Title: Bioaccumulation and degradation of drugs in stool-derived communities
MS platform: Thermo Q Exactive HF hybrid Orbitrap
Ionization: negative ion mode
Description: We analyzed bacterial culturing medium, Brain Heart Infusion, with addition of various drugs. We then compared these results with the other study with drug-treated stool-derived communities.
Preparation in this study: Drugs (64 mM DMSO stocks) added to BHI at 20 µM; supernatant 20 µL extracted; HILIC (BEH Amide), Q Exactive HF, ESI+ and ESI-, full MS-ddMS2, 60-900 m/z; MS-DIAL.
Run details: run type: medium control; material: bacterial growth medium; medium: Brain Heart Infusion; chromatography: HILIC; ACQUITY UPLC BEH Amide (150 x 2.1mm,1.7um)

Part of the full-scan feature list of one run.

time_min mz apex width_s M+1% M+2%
0.90 131.013 1.2e5 3 - -
0.90 92.006 1.1e5 4 - -
0.91 279.035 9.9e5 2 - -
0.91 383.031 6.7e5 2 - -
0.91 219.027 2.7e5 3 - -
0.91 88.008 2.1e5 3 - -
0.91 194.997 1.5e5 3 - -
0.91 221.023 1.1e5 2 - -
0.91 283.079 7.4e5 2 - -
0.91 429.072 7.2e5 3 - -
0.91 123.044 6.7e5 1 - -
0.91 218.031 5.9e5 3 - -
0.91 205.976 5.4e5 5 - -
0.91 122.975 4.3e5 5 - -
0.91 209.022 3.8e5 2 - -
0.91 289.107 3.7e5 2 - -
0.91 127.947 3.3e5 2 - -
0.92 226.053 1.3e6 2 - -
0.92 111.044 1.2e6 2 - -
0.92 125.023 7.4e5 2 - -
0.92 429.195 5.0e5 4 - -
0.92 149.024 4.4e5 3 - -
0.92 310.116 3.8e5 2 - -
0.92 215.073 3.6e5 3 - -
0.92 209.004 3.0e5 5 - -
0.92 444.025 2.5e5 3 - -
0.92 114.019 2.5e5 4 - -
0.93 249.008 1.5e6 5 - -
0.93 180.066 1.4e6 4 - -
0.93 160.935 1.4e6 2 - -
0.93 138.055 1.3e6 6 - -
0.93 246.044 1.3e6 2 - -
0.93 310.972 1.3e6 4 - -
0.93 127.039 1.3e6 5 - -
0.93 243.104 1.2e6 2 - -
0.93 227.056 1.2e6 5 - -
0.93 193.062 1.1e6 4 - -
0.93 135.056 1.1e6 4 - -
0.93 227.049 1.1e6 2 - -
0.93 139.092 1.1e6 3 - -
